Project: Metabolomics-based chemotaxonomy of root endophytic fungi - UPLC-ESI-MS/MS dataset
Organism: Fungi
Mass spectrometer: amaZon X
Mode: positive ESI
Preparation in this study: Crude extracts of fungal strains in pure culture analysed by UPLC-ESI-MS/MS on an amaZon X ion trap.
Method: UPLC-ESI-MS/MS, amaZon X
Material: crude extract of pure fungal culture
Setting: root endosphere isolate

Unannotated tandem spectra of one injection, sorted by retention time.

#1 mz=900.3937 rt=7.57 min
very strong: 328.183 570.987. strong: 310.191. medium: 329.173 330.200. weak: 571.967 311.195 294.259 312.150 573.012 555.927 275.215 312.327.

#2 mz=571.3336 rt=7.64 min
very strong: 555.947. strong: 556.903 510.902. medium: 538.950 511.887 540.927 539.932 557.964. weak: 523.909 541.894 496.883 527.924 524.916 512.872.

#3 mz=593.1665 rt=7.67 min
very strong: 511.188. medium: 561.853 546.865 558.920 565.015 562.848 560.906 577.979 518.892. weak: 573.076 512.141 575.157 565.987 532.856.

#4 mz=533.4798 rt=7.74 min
very strong: 488.136 516.142 405.085. strong: 387.074 489.146. medium: 406.058 517.135 388.090 386.039 490.205 319.046 362.967 407.107. weak: 386.223.

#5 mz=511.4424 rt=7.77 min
very strong: 494.148 213.971. strong: 495.118. medium: 231.974 318.855 214.916 383.053 400.230 493.066 185.006. weak: 280.089 460.991 399.887 482.937.

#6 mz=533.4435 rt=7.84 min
very strong: 488.207 405.081 516.166. strong: 387.067 489.168. medium: 406.099 386.189 517.192 490.220 388.237 274.061. weak: 389.141 280.969 305.990.

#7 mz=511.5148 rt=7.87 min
very strong: 494.168. strong: 213.951. medium: 492.941 495.111 425.105 380.774 400.994 476.173 346.143 492.032 380.053 464.022 289.053 383.100.

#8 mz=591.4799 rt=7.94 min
very strong: 574.218 232.025 360.071. strong: 233.096 573.251 214.021 445.091. medium: 575.214 332.101 361.105 453.053 215.052 234.100 342.056.

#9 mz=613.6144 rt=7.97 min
very strong: 568.235 596.241 485.155 467.133. strong: 569.230 486.108 597.230. medium: 407.000 466.154 354.051 468.165 381.127 278.983 389.970.

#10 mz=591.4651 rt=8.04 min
very strong: 360.027 574.202 512.259 231.988. strong: 573.041 233.061 561.979 393.055 570.915 271.301 556.925 571.973. medium: 332.120 214.079.

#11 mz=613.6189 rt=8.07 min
very strong: 596.242. strong: 485.089 568.187 467.051 354.160. medium: 579.300 468.204 595.102 499.053 564.647 233.084 466.173 347.960 595.411.

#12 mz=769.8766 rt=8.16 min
very strong: 751.458 367.082 752.471. strong: 385.088. medium: 349.086 369.076 386.111 242.983 249.033 401.103 383.030 255.040 733.585 733.371.

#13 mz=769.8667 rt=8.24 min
very strong: 367.092 751.498. strong: 385.116 752.439. medium: 349.082 733.530 369.035 368.059 715.461 383.130 749.328 257.059 241.058 245.025.

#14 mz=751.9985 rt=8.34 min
very strong: 733.207. strong: 436.918 733.553 719.061 732.379 517.126 734.339 706.188 437.991 561.121 578.866 731.477 717.456 349.973.

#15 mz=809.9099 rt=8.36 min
very strong: 791.194 789.396 792.262 747.384. strong: 791.552 407.930 437.027 737.053 771.568 771.177 790.644 790.302 755.095 668.223.

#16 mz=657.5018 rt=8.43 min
very strong: 640.303. strong: 639.319 511.220 232.055 426.101. medium: 641.314 398.160 622.307 451.006 283.093 213.995 493.225 357.114 512.192.

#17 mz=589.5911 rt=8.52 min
very strong: 544.240 572.248 461.166. strong: 443.134 545.201. medium: 573.213 462.129 442.164 330.121 444.118 357.148 375.128 546.215 325.025.

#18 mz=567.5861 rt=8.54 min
very strong: 318.114 550.196. medium: 232.008 214.022 551.228 319.105 549.295 421.094 214.987. weak: 336.089 265.143 456.069 438.221 437.100.

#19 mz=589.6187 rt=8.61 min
very strong: 544.206 572.217 461.130. strong: 443.106 545.187. medium: 462.130 442.120 573.190 571.102 421.096 554.859 444.084 330.126 358.113.

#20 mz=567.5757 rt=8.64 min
very strong: 318.079 550.226. medium: 213.962 232.035 319.079 551.195 549.295 421.017 466.201 354.053 214.966 436.945 336.028. weak: 547.208.

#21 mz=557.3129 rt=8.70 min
very strong: 538.969. strong: 524.987 539.937 525.946. medium: 526.935 513.007. weak: 540.989 510.964 513.952 512.024 523.980 214.013 527.948.

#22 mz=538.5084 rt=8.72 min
very strong: 400.204. strong: 398.174. medium: 401.182 399.224. weak: 380.135 382.155 520.163 320.044 326.119 383.184 518.993 330.927 523.871 315.897.

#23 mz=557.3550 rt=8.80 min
very strong: 538.941. strong: 524.931 525.946 539.961. medium: 526.940 512.974. weak: 213.985 540.942 514.014 286.954 511.070 523.967 186.081 496.945.

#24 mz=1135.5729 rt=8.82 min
very strong: 578.963 547.916. medium: 579.952 548.921 530.837 578.065. weak: 560.995 546.871 1055.742 1117.116 721.004 1115.747 531.016 610.054.

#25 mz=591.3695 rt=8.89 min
very strong: 342.088. strong: 232.019 360.057. medium: 343.086 574.185 445.088 573.223 572.170 571.012 361.014 332.121 445.941 213.987 214.974.

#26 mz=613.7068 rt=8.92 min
very strong: 596.267 568.268. strong: 485.118 467.159 569.260. medium: 597.210 466.136 595.289 403.051 486.206 381.114 468.127 570.306 354.072.

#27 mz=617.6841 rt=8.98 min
very strong: 600.291. strong: 261.141 599.333 232.009 601.259 317.112. medium: 471.191 386.092 335.090 282.972 453.142 214.023 582.226 358.075.

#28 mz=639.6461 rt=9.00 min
very strong: 594.277 622.299 511.203. strong: 493.203 595.281 512.189. medium: 623.277 405.033 494.186 492.248 596.280 524.250 619.354 331.958.

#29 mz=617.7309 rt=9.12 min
very strong: 600.273 601.188. strong: 261.088 599.268 317.102 231.977. medium: 386.062 598.269 471.135 358.119 529.075 214.039 376.994 401.080.

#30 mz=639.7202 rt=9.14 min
very strong: 622.290 511.199 594.305 596.310. strong: 513.206 493.179 595.208 624.279 512.148. medium: 405.006 495.214 494.203 619.287 407.019.
